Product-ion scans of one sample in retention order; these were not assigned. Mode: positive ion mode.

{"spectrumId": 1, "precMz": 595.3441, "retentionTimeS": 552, "mz_values": [127.110,133.083,171.141,187.130,189.088,209.076,226.097,239.146,249.253,251.126,257.041,259.010,279.123,283.260,310.304,336.212,349.189,358.311,391.185,404.330,410.153,419.199,437.203,481.200,493.281,519.198,537.263,538.271,539.281,540.288,592.536,593.330,593.409,593.480,593.517,595.342], "intensity_values": [0.04,0.04,0.04,0.04,0.04,0.03,0.05,0.06,0.03,0.03,0.04,0.04,0.04,0.03,0.03,0.03,0.03,0.04,0.06,0.03,0.04,0.04,0.04,0.09,0.08,0.03,0.23,0.10,0.17,0.10,0.03,0.89,0.06,0.05,0.04,1.00]}

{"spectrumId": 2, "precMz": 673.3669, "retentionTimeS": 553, "mz_values": [100.111,137.097,139.116,151.112,191.102,195.180,211.215,214.153,233.082,251.128,267.117,277.070,279.119,305.064,305.140,307.150,333.130,361.128,379.126,405.183,405.342,407.201,408.208,409.211,409.262,431.132,487.175,510.455,543.233,560.307,561.246,599.286,617.304,618.311,671.480,673.369], "intensity_values": [0.04,0.04,0.04,0.04,0.04,0.04,0.04,0.04,0.05,0.07,0.06,0.05,0.07,0.05,0.04,0.05,0.05,0.05,0.04,0.04,0.04,0.97,0.11,0.06,0.04,0.04,0.10,0.04,0.09,0.04,0.06,0.06,0.25,0.06,0.06,1.00]}

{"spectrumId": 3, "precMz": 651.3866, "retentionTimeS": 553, "mz_values": [93.068,119.087,133.085,136.080,169.122,207.005,211.093,221.106,232.983,235.125,239.156,248.987,251.001,254.193,260.978,278.989,279.991,283.171,297.000,325.056,335.053,336.177,337.103,338.107,339.111,341.160,353.071,409.125,410.120,465.186,482.423,509.463,597.404,649.413,649.477], "intensity_values": [0.04,0.03,0.04,0.03,0.04,0.17,0.03,0.04,0.05,0.03,0.04,0.04,0.09,0.04,0.09,0.95,0.06,0.05,0.28,0.04,0.29,0.03,1.00,0.32,0.05,0.03,0.09,0.12,0.03,0.11,0.03,0.12,0.04,0.05,0.08]}

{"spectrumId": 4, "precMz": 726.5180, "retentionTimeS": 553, "mz_values": [99.079,115.077,117.093,157.122,175.098,175.132,184.063,186.122,215.151,231.165,233.173,234.176,244.165,255.150,276.951,291.217,337.101,361.270,364.253,365.135,365.327,368.279,371.233,377.245,390.271,447.292,505.332,553.423,563.371,623.406,644.225,680.486,723.388,723.478,724.465,724.544], "intensity_values": [0.19,0.17,0.16,0.51,0.19,0.46,0.12,0.38,0.13,0.14,1.00,0.29,0.42,0.15,0.12,0.23,0.16,0.12,0.15,0.64,0.12,0.14,0.12,0.13,0.15,0.21,0.21,0.18,0.13,0.12,0.13,0.14,0.29,0.63,0.39,0.18]}

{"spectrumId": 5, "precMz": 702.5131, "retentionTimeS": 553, "mz_values": [117.098,140.074,175.131,184.073,229.219,233.175,251.182,291.212,339.288,339.733,340.290,351.070,367.070,407.130,425.148,426.389,438.284,447.289,448.288,467.304,505.329,524.440,540.463,541.452,542.439,543.439,553.250,555.275,563.380,563.453,657.542,687.480,699.453,699.975,700.440,702.511], "intensity_values": [0.09,0.05,0.19,0.35,0.04,0.11,0.06,0.06,0.05,0.05,0.04,0.06,0.05,0.05,0.06,0.04,0.06,0.06,0.05,0.06,0.05,0.07,0.50,0.08,1.00,0.25,0.06,0.05,0.06,0.05,0.04,0.24,0.13,0.07,0.10,0.16]}

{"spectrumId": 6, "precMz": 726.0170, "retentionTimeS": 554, "mz_values": [81.068,115.075,117.090,133.087,157.103,157.121,159.136,164.007,175.132,176.133,183.208,186.127,215.164,231.156,233.177,244.165,291.213,331.209,331.245,349.255,367.263,389.245,447.299,465.335,503.316,505.337,523.387,553.430,563.373,587.550,620.405,723.392,723.483,723.535,724.505,726.024], "intensity_values": [0.15,0.25,0.72,0.22,0.13,0.20,0.17,0.13,1.00,0.22,0.14,0.22,0.15,0.17,0.48,0.13,0.34,0.16,0.14,0.19,0.24,0.25,0.26,0.15,0.18,0.25,0.15,0.21,0.42,0.13,0.14,0.29,0.86,0.29,0.23,0.25]}

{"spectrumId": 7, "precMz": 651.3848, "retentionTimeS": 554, "mz_values": [123.146,139.079,183.135,204.984,207.006,221.118,232.983,250.996,263.072,269.003,275.190,278.989,279.993,280.987,289.040,296.998,335.051,337.104,338.102,339.107,347.220,353.059,409.137,410.138,421.342,509.448,510.452,649.433,649.472], "intensity_values": [0.03,0.03,0.04,0.05,0.21,0.03,0.09,0.10,0.04,0.07,0.04,0.76,0.06,0.03,0.03,0.10,0.25,1.00,0.18,0.05,0.03,0.10,0.05,0.03,0.03,0.03,0.04,0.05,0.05]}

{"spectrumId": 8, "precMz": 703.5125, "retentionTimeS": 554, "mz_values": [115.077,117.091,184.073,195.124,233.173,234.175,253.189,262.193,271.262,275.252,279.230,295.216,309.221,331.228,337.276,338.103,339.283,360.255,364.258,365.130,367.065,369.081,371.241,377.326,425.146,505.339,540.461,541.467,542.444,543.443,616.462,687.477,688.489,689.472,700.513,701.427], "intensity_values": [0.11,0.24,0.60,0.06,0.12,0.06,0.06,0.07,0.09,0.06,0.06,0.08,0.07,0.09,0.09,0.07,0.13,0.10,0.12,0.28,0.07,0.09,0.06,0.20,0.09,0.09,0.63,0.18,1.00,0.34,0.06,0.31,0.08,0.14,0.09,0.15]}

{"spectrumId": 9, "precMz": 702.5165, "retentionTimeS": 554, "mz_values": [115.075,157.106,157.121,175.132,177.109,184.073,233.171,279.234,291.218,302.204,309.220,337.104,337.270,339.281,351.071,352.079,365.135,365.266,369.080,377.319,425.150,425.305,522.445,523.452,540.456,541.468,542.442,543.446,547.331,638.490,679.459,687.475,699.428,699.501,699.583,700.474], "intensity_values": [0.10,0.09,0.09,0.18,0.08,0.38,0.27,0.09,0.11,0.10,0.10,0.21,0.17,0.16,0.10,0.09,0.13,0.08,0.13,0.13,0.09,0.10,0.11,0.10,0.76,0.24,1.00,0.12,0.09,0.09,0.17,0.15,0.16,0.17,0.08,0.18]}

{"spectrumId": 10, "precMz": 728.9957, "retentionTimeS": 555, "mz_values": [115.075,117.092,118.093,157.099,175.130,186.124,215.146,233.173,234.178,235.163,244.166,273.183,291.221,292.214,331.215,337.274,365.135,371.215,389.249,389.284,445.282,447.290,503.314,505.329,563.379,564.390,621.425,679.447,679.482,725.512,725.562,726.415,726.499,727.024,727.491,728.997], "intensity_values": [0.23,0.20,0.17,0.29,0.34,0.21,0.19,0.61,0.24,0.14,0.13,0.18,0.38,0.12,0.37,0.12,0.13,0.13,0.37,0.17,0.13,0.35,0.20,0.74,0.27,0.16,0.25,0.19,0.14,0.17,0.14,0.19,0.41,0.12,0.21,1.00]}

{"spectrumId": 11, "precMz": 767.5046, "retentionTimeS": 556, "mz_values": [99.007,137.098,141.161,151.072,184.071,195.002,201.112,212.180,219.005,239.141,262.996,265.139,275.066,305.086,307.148,308.255,315.218,316.222,327.222,337.103,365.129,409.130,423.198,423.346,445.317,451.316,533.388,561.385,578.524,635.482,707.508,749.484,764.476,764.594,765.645,767.502], "intensity_values": [0.10,0.11,0.09,0.11,0.34,0.16,0.15,0.10,0.11,0.09,0.14,0.11,0.09,0.10,0.09,0.13,0.15,0.09,0.10,0.24,0.14,0.11,0.10,0.10,0.11,0.10,0.11,0.09,0.14,0.09,0.10,0.09,0.12,0.13,0.10,1.00]}

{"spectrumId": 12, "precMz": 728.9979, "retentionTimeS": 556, "mz_values": [117.093,157.101,158.125,175.132,184.072,186.125,215.140,227.128,244.164,255.152,277.214,291.215,315.230,331.204,387.236,389.252,401.318,447.296,505.337,506.332,563.375,564.383,585.474,621.417,622.416,623.430,677.453,679.447,725.467,725.525,726.431,726.523,727.021,727.412,727.453,728.998], "intensity_values": [0.40,0.12,0.10,0.39,0.21,0.10,0.11,0.16,0.12,0.33,0.14,0.11,0.11,0.12,0.14,0.27,0.10,0.27,0.22,0.13,0.28,0.10,0.14,0.26,0.17,0.13,0.16,0.35,0.15,0.15,0.15,0.26,0.11,0.17,0.18,1.00]}

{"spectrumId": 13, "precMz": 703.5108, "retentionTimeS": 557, "mz_values": [109.109,115.068,117.092,157.121,175.132,184.073,215.132,231.157,233.180,234.176,253.186,337.269,339.290,351.731,365.136,369.080,377.328,378.332,425.148,447.291,505.328,522.449,540.461,541.453,542.443,543.469,554.365,564.527,565.535,679.465,687.471,688.473,701.345,701.389,701.443,701.497], "intensity_values": [0.14,0.12,0.22,0.25,0.43,1.00,0.15,0.12,0.29,0.12,0.15,0.25,0.57,0.12,0.37,0.17,0.21,0.18,0.18,0.15,0.17,0.27,0.82,0.24,0.35,0.12,0.21,0.20,0.19,0.24,0.21,0.16,0.12,0.15,0.34,0.40]}

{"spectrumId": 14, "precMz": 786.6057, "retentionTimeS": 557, "mz_values": [86.113,89.060,124.998,127.147,133.088,184.073,184.142,184.169,185.074,227.124,271.272,291.179,309.190,323.173,337.095,365.130,373.267,471.316,588.529,597.412,605.550,784.494,784.558,786.615], "intensity_values": [0.03,0.04,0.04,0.05,0.07,1.00,0.03,0.04,0.13,0.06,0.03,0.04,0.04,0.04,0.05,0.03,0.03,0.04,0.07,0.04,0.08,0.03,0.04,0.04]}

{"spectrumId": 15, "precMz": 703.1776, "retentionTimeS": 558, "mz_values": [115.072,117.092,175.132,176.136,184.072,211.132,221.143,233.170,291.217,338.108,339.289,349.259,364.277,365.146,369.083,371.243,389.246,405.118,447.289,507.259,522.448,540.468,541.398,541.463,542.397,542.441,561.524,563.383,564.375,564.536,621.399,687.486,688.470,700.479,701.428,701.515], "intensity_values": [0.12,0.38,0.26,0.18,1.00,0.08,0.14,0.22,0.19,0.11,0.32,0.09,0.10,0.30,0.14,0.15,0.14,0.13,0.15,0.09,0.13,0.67,0.10,0.18,0.09,0.34,0.10,0.10,0.11,0.13,0.13,0.22,0.09,0.13,0.24,0.13]}

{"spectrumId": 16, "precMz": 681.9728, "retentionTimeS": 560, "mz_values": [65.991,115.071,117.091,133.089,157.121,183.203,197.003,203.128,215.016,246.137,253.068,258.163,261.169,261.217,271.076,283.171,289.091,290.095,327.144,327.208,328.315,337.103,337.273,365.132,366.136,369.224,401.217,457.278,507.375,508.368,509.401,662.609,678.366,679.415,680.398,680.449], "intensity_values": [0.10,0.23,0.37,0.17,0.18,0.10,0.09,0.24,0.26,0.09,0.10,0.12,0.14,0.12,0.31,0.14,0.15,0.10,0.17,0.10,0.09,0.48,0.12,1.00,0.25,0.11,0.38,0.25,0.14,0.09,0.33,0.13,0.09,0.64,0.10,0.26]}

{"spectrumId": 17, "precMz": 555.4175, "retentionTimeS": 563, "mz_values": [87.041,111.079,149.055,149.127,156.103,158.924,163.111,172.104,173.092,183.177,187.142,191.142,199.127,206.088,251.098,255.159,264.257,267.007,267.087,271.106,277.142,278.069,295.224,338.265,399.309,400.251,400.368,417.303,456.206,483.391,498.275,517.319,552.325,553.363,553.421,555.422], "intensity_values": [0.08,0.07,0.08,0.06,0.13,0.10,0.06,0.13,0.08,0.09,0.08,0.08,0.07,0.07,0.06,0.06,0.07,0.11,0.08,0.07,0.07,0.07,0.09,0.09,0.26,0.06,0.08,0.07,0.06,0.07,0.11,0.08,0.13,0.53,0.17,1.00]}

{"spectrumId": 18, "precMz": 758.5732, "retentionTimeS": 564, "mz_values": [87.043,131.085,143.103,147.010,165.163,175.113,184.073,185.081,205.180,228.146,229.214,231.212,243.210,260.237,261.228,265.120,279.248,291.211,300.285,308.288,337.105,390.246,425.356,459.319,483.146,496.318,543.496,560.501,561.505,562.495,563.384,727.498,727.997,755.560,756.548,756.606], "intensity_values": [0.04,0.04,0.08,0.05,0.04,0.06,1.00,0.06,0.04,0.05,0.05,0.12,0.12,0.24,0.06,0.04,0.10,0.04,0.07,0.05,0.06,0.04,0.05,0.05,0.06,0.04,0.06,0.19,0.11,0.05,0.05,0.09,0.07,0.06,0.05,0.06]}

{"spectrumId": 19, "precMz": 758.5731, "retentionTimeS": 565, "mz_values": [95.085,109.085,117.070,131.084,143.104,145.104,147.115,157.097,164.001,175.131,184.073,185.072,203.139,206.134,215.181,231.205,243.209,261.243,278.246,295.113,309.275,325.196,365.128,371.025,397.355,445.232,525.342,560.497,563.368,576.482,621.416,622.751,755.434,755.567,756.424,756.565], "intensity_values": [0.05,0.04,0.04,0.04,0.10,0.06,0.04,0.04,0.03,0.08,1.00,0.05,0.04,0.04,0.04,0.03,0.12,0.04,0.05,0.04,0.06,0.03,0.05,0.04,0.04,0.04,0.04,0.12,0.04,0.04,0.08,0.04,0.04,0.10,0.04,0.05]}

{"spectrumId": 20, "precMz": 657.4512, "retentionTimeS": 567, "mz_values": [109.101,125.094,137.095,151.112,171.103,177.110,185.124,189.117,207.206,213.112,227.123,229.151,231.097,233.076,253.144,265.217,269.210,305.154,311.291,312.292,313.274,314.275,323.078,332.171,351.246,363.295,372.256,380.325,383.205,425.362,455.360,467.366,471.348,483.356,586.415,655.456], "intensity_values": [0.06,0.07,0.07,0.10,0.07,0.09,0.08,0.21,0.07,0.13,0.11,0.07,0.06,0.08,0.09,0.07,0.08,0.10,1.00,0.28,0.08,0.07,0.06,0.08,0.06,0.07,0.06,0.06,0.11,0.07,0.08,0.10,0.07,0.08,0.14,0.07]}

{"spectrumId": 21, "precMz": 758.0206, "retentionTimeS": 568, "mz_values": [97.029,101.089,117.093,175.130,184.075,184.115,186.117,215.150,227.121,243.204,244.165,257.136,260.234,262.253,331.217,389.258,447.285,457.255,491.200,542.491,560.501,561.507,563.381,621.418,622.423,677.438,679.455,697.463,722.566,723.551,738.527,740.575,747.043,755.048,755.535,758.018], "intensity_values": [0.08,0.08,0.11,0.26,1.00,0.10,0.19,0.09,0.12,0.09,0.08,0.08,0.10,0.10,0.15,0.13,0.08,0.08,0.12,0.08,0.23,0.15,0.22,0.14,0.09,0.09,0.10,0.13,0.29,0.14,0.08,0.12,0.13,0.17,0.34,0.70]}

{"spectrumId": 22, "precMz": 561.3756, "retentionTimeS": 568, "mz_values": [151.145,190.123,209.185,219.063,227.123,249.106,255.132,255.206,255.233,305.134,306.857,309.281,325.197,327.240,335.199,338.098,358.196,384.293,445.281,493.346,507.292,542.405,558.438,559.383,561.373], "intensity_values": [0.07,0.07,0.05,0.07,0.11,0.20,0.07,0.07,0.07,0.09,0.07,0.18,0.06,0.07,0.09,0.06,0.06,0.05,0.05,0.06,0.09,0.06,0.12,0.11,1.00]}

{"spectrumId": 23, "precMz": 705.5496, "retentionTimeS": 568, "mz_values": [99.081,117.088,119.090,175.132,184.073,189.107,203.125,227.128,305.055,309.271,311.290,331.212,339.278,361.164,365.132,408.253,445.280,447.297,476.238,505.330,518.348,540.456,554.367,563.368,564.534,565.529,566.541,567.539,621.405,621.447,649.334,650.330,679.460,679.499,702.526,703.501], "intensity_values": [0.07,0.13,0.07,0.12,0.64,0.07,0.08,0.11,0.08,0.07,0.08,0.10,0.07,0.21,0.30,0.07,0.09,0.21,0.15,0.19,0.09,0.10,0.11,0.13,1.00,0.39,0.29,0.10,0.15,0.08,0.07,0.15,0.08,0.09,0.08,0.32]}

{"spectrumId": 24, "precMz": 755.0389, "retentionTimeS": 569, "mz_values": [87.042,99.079,115.074,117.092,157.122,175.131,184.071,186.124,215.144,215.173,233.174,234.177,261.238,273.185,291.215,302.207,309.220,313.201,349.256,350.263,367.269,389.249,407.300,440.323,445.282,447.287,466.337,505.320,560.492,563.369,679.446,722.563,737.509,752.550,753.537,755.041], "intensity_values": [0.15,0.25,0.17,0.60,0.22,1.00,0.45,0.17,0.26,0.14,0.87,0.18,0.13,0.19,0.37,0.22,0.14,0.13,0.15,0.13,0.28,0.25,0.19,0.14,0.15,0.33,0.12,0.15,0.24,0.30,0.17,0.17,0.19,0.16,0.31,0.21]}

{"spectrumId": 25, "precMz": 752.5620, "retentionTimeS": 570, "mz_values": [108.086,117.090,137.107,157.103,157.123,159.138,175.133,186.123,215.143,233.174,251.184,262.193,273.187,291.215,349.258,361.271,367.269,389.252,407.299,425.303,447.293,465.342,466.342,483.355,505.340,523.385,563.390,616.453,621.422,674.504,677.432,679.460,744.054,749.509,749.583,750.520], "intensity_values": [0.12,0.56,0.11,0.17,0.27,0.23,1.00,0.27,0.13,0.75,0.23,0.13,0.17,0.36,0.22,0.14,0.17,0.23,0.39,0.11,0.37,0.34,0.15,0.13,0.19,0.16,0.21,0.14,0.26,0.17,0.12,0.17,0.15,0.14,0.13,0.16]}

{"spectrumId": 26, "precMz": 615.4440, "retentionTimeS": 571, "mz_values": [107.104,122.067,131.084,139.072,155.107,161.128,205.118,216.923,219.119,221.149,229.207,239.146,251.135,261.128,273.185,275.265,287.270,312.191,312.303,313.311,331.184,341.122,342.245,387.249,398.384,425.342,426.345,454.323,512.373,547.283,597.445,612.456,613.384,613.447,613.511,615.444], "intensity_values": [0.05,0.05,0.06,0.06,0.07,0.06,0.05,0.05,0.06,0.05,0.07,0.05,0.07,0.05,0.05,0.06,0.05,0.06,0.05,0.06,0.06,0.05,0.05,0.06,0.05,0.09,0.05,0.07,0.06,0.05,0.09,0.05,0.06,0.15,0.08,1.00]}

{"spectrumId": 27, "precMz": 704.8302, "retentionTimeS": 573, "mz_values": [117.092,157.124,175.134,184.070,223.021,233.171,291.213,295.008,297.010,313.018,315.019,339.287,351.070,365.131,369.080,370.083,371.091,389.247,425.143,426.148,447.288,448.303,481.204,482.217,483.369,555.287,564.371,564.533,565.535,566.551,621.418,679.453,701.436,701.498,702.450,702.526], "intensity_values": [0.09,0.11,0.35,0.19,0.09,0.27,0.10,0.79,0.08,1.00,0.11,0.14,0.15,0.38,0.97,0.16,0.11,0.09,0.65,0.37,0.16,0.11,0.38,0.14,0.09,0.15,0.11,0.57,0.25,0.17,0.17,0.09,0.12,0.12,0.40,0.12]}

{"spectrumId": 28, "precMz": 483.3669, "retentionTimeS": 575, "mz_values": [111.075,119.084,123.045,133.085,141.096,147.116,217.045,238.100,256.262,342.285,369.324,395.307,397.279,442.327,450.496,463.316,467.404,481.352,483.363], "intensity_values": [0.09,0.09,0.05,0.10,0.13,0.05,0.05,0.06,0.06,0.06,0.06,0.07,0.08,0.09,0.06,0.08,0.05,0.24,1.00]}

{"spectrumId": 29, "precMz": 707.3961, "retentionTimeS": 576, "mz_values": [95.048,117.093,121.099,133.085,184.075,186.135,233.123,267.007,273.168,295.002,296.015,315.034,322.308,333.036,361.231,365.134,409.761,410.261,437.267,438.311,453.321,564.534,565.535,566.514,595.266,622.498,633.433,651.331,692.461,703.514,704.416,704.551,705.385,705.453,705.547,707.396], "intensity_values": [0.03,0.06,0.03,0.06,0.05,0.04,0.03,0.04,0.03,0.04,0.05,0.03,0.03,0.08,0.04,0.11,0.05,0.04,0.04,0.03,0.03,0.19,0.07,0.04,0.04,0.03,0.05,0.15,0.03,0.04,0.03,0.03,0.07,0.13,0.03,1.00]}

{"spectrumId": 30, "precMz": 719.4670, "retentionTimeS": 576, "mz_values": [99.010,119.047,184.073,209.155,211.093,218.985,237.001,239.006,255.010,264.998,283.008,293.063,295.149,309.276,310.999,311.077,313.201,329.009,330.015,333.037,337.104,361.234,367.139,395.136,423.196,437.205,451.194,497.275,525.257,531.365,532.369,533.368,667.323,717.461,717.545,719.472], "intensity_values": [0.04,0.05,0.19,0.05,0.09,0.08,0.17,0.05,0.06,0.13,0.11,0.10,0.06,0.05,0.21,0.10,0.04,0.14,0.06,0.07,0.09,0.05,0.23,0.05,0.19,0.11,0.07,0.07,0.05,0.14,0.07,0.05,0.10,0.10,0.06,1.00]}

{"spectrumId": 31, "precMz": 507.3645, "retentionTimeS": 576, "mz_values": [95.088,139.110,149.093,151.096,183.115,199.146,202.115,251.126,271.088,282.267,313.271,329.278,336.147,367.283,381.287,395.239,396.241,399.317,455.388,505.344,505.414,507.365], "intensity_values": [0.08,0.06,0.07,0.10,0.08,0.06,0.07,0.09,0.08,0.05,0.09,0.08,0.05,0.07,0.07,0.06,0.06,0.07,0.07,0.12,0.07,1.00]}

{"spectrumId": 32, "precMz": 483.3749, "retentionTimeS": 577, "mz_values": [99.080,110.081,116.992,135.118,149.093,151.108,154.974,159.079,163.128,165.126,167.099,181.119,195.087,217.118,228.176,256.263,266.156,269.222,279.119,297.232,310.175,313.266,377.333,413.289,481.363,483.378], "intensity_values": [0.05,0.04,0.05,0.03,0.04,0.06,0.04,0.05,0.05,0.03,0.04,0.03,0.04,0.04,0.03,0.03,0.07,0.03,0.04,0.03,0.03,0.03,0.04,0.03,0.20,1.00]}

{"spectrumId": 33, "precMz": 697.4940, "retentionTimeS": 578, "mz_values": [115.076,117.095,133.086,135.000,165.089,175.132,186.123,227.129,228.130,233.171,251.184,258.198,291.215,294.993,303.211,397.218,399.244,415.229,425.317,505.340,509.378,661.465,679.479,694.472,694.536,695.398,695.523], "intensity_values": [0.06,0.07,0.06,0.04,0.03,0.09,0.03,0.12,0.04,0.05,0.04,0.03,0.04,0.03,0.04,0.04,0.04,0.03,0.07,0.05,0.04,0.03,0.08,0.05,0.04,1.00,0.04]}

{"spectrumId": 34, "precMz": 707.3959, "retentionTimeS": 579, "mz_values": [184.072,189.133,249.001,250.002,287.029,295.010,297.020,298.030,305.039,315.029,316.039,333.033,365.134,438.284,475.188,505.273,521.201,533.266,551.278,564.534,565.538,566.550,577.261,578.266,579.278,595.268,596.277,605.331,607.337,633.319,635.330,651.331,652.339,653.346,705.455,707.397], "intensity_values": [0.02,0.01,0.02,0.02,0.02,0.02,0.06,0.01,0.01,0.04,0.01,0.04,0.03,0.01,0.01,0.02,0.03,0.02,0.02,0.10,0.05,0.02,0.09,0.03,0.02,0.03,0.02,0.03,0.01,0.03,0.01,0.17,0.05,0.03,0.02,1.00]}

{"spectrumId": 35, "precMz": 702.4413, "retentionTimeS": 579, "mz_values": [117.090,175.132,177.019,184.072,221.010,223.023,227.125,233.177,249.002,251.016,267.013,276.996,287.031,291.212,295.008,296.008,297.024,305.060,313.016,314.021,315.030,323.075,333.038,369.081,371.094,379.140,389.251,425.139,447.289,481.200,505.334,509.269,563.379,564.534,565.535,679.458], "intensity_values": [0.08,0.07,0.05,0.11,0.12,0.23,0.06,0.07,0.39,0.13,0.39,0.06,0.06,0.06,1.00,0.11,0.24,0.05,0.62,0.10,0.23,0.16,0.09,0.21,0.12,0.08,0.09,0.13,0.12,0.06,0.08,0.06,0.07,0.22,0.07,0.07]}

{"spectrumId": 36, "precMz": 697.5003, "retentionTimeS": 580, "mz_values": [117.091,133.082,157.130,167.021,175.118,175.135,189.136,193.146,227.124,233.171,234.181,259.243,273.184,283.175,291.214,313.016,317.183,341.194,361.237,369.082,389.765,407.302,409.217,425.146,481.220,491.371,507.368,509.266,553.542,563.377,655.427,675.509,694.379,694.474,695.400,695.496], "intensity_values": [0.10,0.08,0.08,0.05,0.06,0.16,0.06,0.06,0.16,0.10,0.09,0.05,0.06,0.05,0.16,0.08,0.05,0.06,0.06,0.10,0.07,0.13,0.06,0.12,0.05,0.05,0.08,0.06,0.06,0.14,0.07,0.05,0.11,0.08,1.00,0.07]}

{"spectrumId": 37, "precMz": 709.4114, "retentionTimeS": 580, "mz_values": [298.028,365.132,564.533,565.534,566.544,567.546,577.262,579.279,580.276,595.269,605.330,633.317,651.334,652.341,653.350,654.351,707.397,709.411], "intensity_values": [0.01,0.03,0.02,0.03,0.02,0.01,0.04,0.05,0.02,0.02,0.01,0.03,0.07,0.04,0.11,0.03,0.43,1.00]}

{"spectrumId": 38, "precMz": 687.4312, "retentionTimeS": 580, "mz_values": [95.086,151.073,175.135,207.027,207.130,225.038,227.124,229.037,239.093,249.005,251.012,267.011,269.032,270.030,282.277,295.003,297.024,298.033,301.018,303.158,313.018,315.032,316.035,333.165,371.091,411.241,415.256,431.171,431.205,433.207,484.225,526.358,548.482,653.465,685.434,685.522], "intensity_values": [0.05,0.04,0.06,0.07,0.06,0.19,0.06,0.06,0.09,0.12,0.20,0.14,0.08,0.04,0.05,0.15,1.00,0.10,0.15,0.05,0.15,0.79,0.09,0.07,0.05,0.04,0.06,0.05,0.04,0.05,0.06,0.05,0.06,0.09,0.07,0.06]}

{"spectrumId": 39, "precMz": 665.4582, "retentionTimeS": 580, "mz_values": [109.103,135.082,137.134,149.095,183.112,184.210,193.149,198.164,211.092,215.103,223.142,249.109,269.177,285.158,325.194,366.144,371.241,387.263,393.201,409.224,410.215,477.358,479.354,483.355,505.303,505.362,508.453,522.489,523.472,524.489,599.424,628.472,663.404,663.450,663.485,665.458], "intensity_values": [0.06,0.04,0.03,0.03,0.04,0.04,0.03,0.04,0.04,0.03,0.04,0.06,0.03,0.03,0.05,0.05,0.05,0.04,0.07,0.11,0.04,0.14,0.04,0.05,0.04,0.06,0.03,0.05,0.08,0.05,0.04,0.04,0.20,0.17,0.15,1.00]}

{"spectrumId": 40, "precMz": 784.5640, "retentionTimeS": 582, "mz_values": [115.076,117.091,157.118,175.129,176.134,184.073,186.126,215.165,233.171,235.169,244.162,291.215,292.215,313.198,329.245,331.209,349.256,350.259,379.235,389.251,393.297,394.300,413.267,414.260,447.293,465.336,505.329,563.377,621.421,674.494,679.466,781.491,781.565,782.498,782.585,784.571], "intensity_values": [0.16,0.67,0.21,0.63,0.26,1.00,0.15,0.17,0.67,0.14,0.34,0.24,0.17,0.18,0.16,0.27,0.23,0.18,0.18,0.29,0.51,0.25,0.49,0.23,0.35,0.18,0.26,0.26,0.18,0.14,0.17,0.15,0.25,0.21,0.29,0.29]}

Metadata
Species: Homo sapiens
Mass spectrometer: maXis
Study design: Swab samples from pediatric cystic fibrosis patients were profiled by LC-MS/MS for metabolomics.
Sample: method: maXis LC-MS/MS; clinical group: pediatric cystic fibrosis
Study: Pediatric CF samples
